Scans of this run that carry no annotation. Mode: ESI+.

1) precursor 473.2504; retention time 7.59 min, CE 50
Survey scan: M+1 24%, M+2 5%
100.932 999
223.122 942
357.339 855
424.766 880

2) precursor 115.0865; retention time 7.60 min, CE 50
50.681 158
70.065 999

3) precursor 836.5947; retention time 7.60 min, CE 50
92.012 999
209.931 847
296.052 873
305.063 824

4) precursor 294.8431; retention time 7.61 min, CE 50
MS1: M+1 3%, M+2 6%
79.732 408
164.901 381
228.420 999

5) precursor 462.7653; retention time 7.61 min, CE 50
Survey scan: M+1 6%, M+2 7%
65.240 404
122.471 401
150.016 435
228.427 999
361.181 457

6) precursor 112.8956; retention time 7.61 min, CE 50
77.408 999

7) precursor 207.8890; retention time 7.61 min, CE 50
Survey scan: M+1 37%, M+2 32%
57.734 810
60.841 852
61.104 860
65.264 984
66.643 999
83.637 850
98.719 912
176.357 985

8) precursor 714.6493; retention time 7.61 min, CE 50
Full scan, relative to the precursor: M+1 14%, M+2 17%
100.503 429
104.217 447
106.749 434
109.599 431
109.712 421
152.546 450
157.476 569
164.520 438
228.418 999
597.300 580

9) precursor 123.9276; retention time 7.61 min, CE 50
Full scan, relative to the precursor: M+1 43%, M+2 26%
41.434 870
43.403 833
44.724 744
56.937 769
105.078 999
120.555 685

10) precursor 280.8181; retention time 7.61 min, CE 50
82.313 133
128.512 130
163.184 151
168.052 151
191.509 154
215.589 141
228.410 999

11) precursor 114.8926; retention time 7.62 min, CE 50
44.467 186
52.849 233
68.126 209
70.065 999

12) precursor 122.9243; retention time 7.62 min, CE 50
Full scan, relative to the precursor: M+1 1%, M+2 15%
40.522 886
53.778 895
60.168 865
77.567 875
82.557 946
98.125 800
110.698 999

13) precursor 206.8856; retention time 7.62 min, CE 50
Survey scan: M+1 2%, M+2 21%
47.400 109
60.824 113
70.641 129
83.185 99
104.071 98
106.315 91
122.924 999

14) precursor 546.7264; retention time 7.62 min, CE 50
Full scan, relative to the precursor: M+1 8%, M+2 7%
80.410 159
162.260 157
228.410 999
353.390 178
408.835 160

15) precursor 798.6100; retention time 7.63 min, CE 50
110.847 822
156.029 831
268.064 911
320.074 909
332.657 858
343.753 910
384.473 837
461.197 966
503.188 842
526.105 856
557.530 826
611.954 843
663.603 870
709.517 901
719.121 999
729.646 858
749.021 911
764.358 863

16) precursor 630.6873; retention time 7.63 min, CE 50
96.117 180
99.611 133
178.872 137
228.417 999

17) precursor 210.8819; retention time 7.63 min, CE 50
49.749 778
71.989 795
94.706 778
95.662 814
98.059 999

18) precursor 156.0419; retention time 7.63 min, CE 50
46.544 824
48.612 771
72.022 901
110.072 903
140.008 999

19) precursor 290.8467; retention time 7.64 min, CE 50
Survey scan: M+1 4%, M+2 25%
73.306 72
122.924 999
201.096 69
228.410 232
228.437 79

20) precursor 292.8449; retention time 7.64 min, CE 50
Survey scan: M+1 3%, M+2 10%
79.580 62
86.365 61
113.621 64
122.924 122
124.923 74
228.418 999
277.329 70

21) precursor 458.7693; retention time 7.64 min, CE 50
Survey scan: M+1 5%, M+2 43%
82.125 161
119.371 147
122.924 925
140.802 150
186.380 164
228.405 999
228.435 440
237.368 158
328.672 157
373.943 152

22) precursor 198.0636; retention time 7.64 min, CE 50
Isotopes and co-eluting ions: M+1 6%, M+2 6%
61.339 988
61.656 825
67.662 896
71.065 884
103.115 999
153.148 863

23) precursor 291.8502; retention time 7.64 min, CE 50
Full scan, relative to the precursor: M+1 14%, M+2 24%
51.574 278
71.948 299
88.490 294
89.948 284
228.417 999
276.127 285

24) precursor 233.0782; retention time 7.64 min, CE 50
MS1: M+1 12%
57.549 167
67.336 180
109.035 180
228.398 355
228.428 999

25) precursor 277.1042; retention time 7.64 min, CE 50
56.145 730
58.584 644
75.951 652
94.118 703
94.197 811
106.316 798
113.209 644
137.684 664
228.409 999
228.432 834

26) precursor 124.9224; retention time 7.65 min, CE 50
40.961 999
41.261 425
48.008 398
53.252 455
70.333 414

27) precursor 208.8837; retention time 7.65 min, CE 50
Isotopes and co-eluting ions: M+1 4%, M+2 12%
47.090 302
48.532 331
59.875 249
70.065 999
156.200 271
159.376 262
181.097 486

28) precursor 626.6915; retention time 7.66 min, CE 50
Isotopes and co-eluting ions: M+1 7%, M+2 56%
83.837 47
94.783 56
122.138 58
131.751 48
228.410 999
228.442 125
542.542 49

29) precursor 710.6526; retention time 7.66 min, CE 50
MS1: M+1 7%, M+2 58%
78.054 411
122.925 999
152.105 397
322.836 479

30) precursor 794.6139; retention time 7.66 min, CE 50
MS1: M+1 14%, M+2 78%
90.080 557
122.924 999
202.120 554
206.885 760

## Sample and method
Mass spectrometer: Thermo Orbitrap Exploris 240
Run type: blank
Run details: material: Bacterial cells
Title: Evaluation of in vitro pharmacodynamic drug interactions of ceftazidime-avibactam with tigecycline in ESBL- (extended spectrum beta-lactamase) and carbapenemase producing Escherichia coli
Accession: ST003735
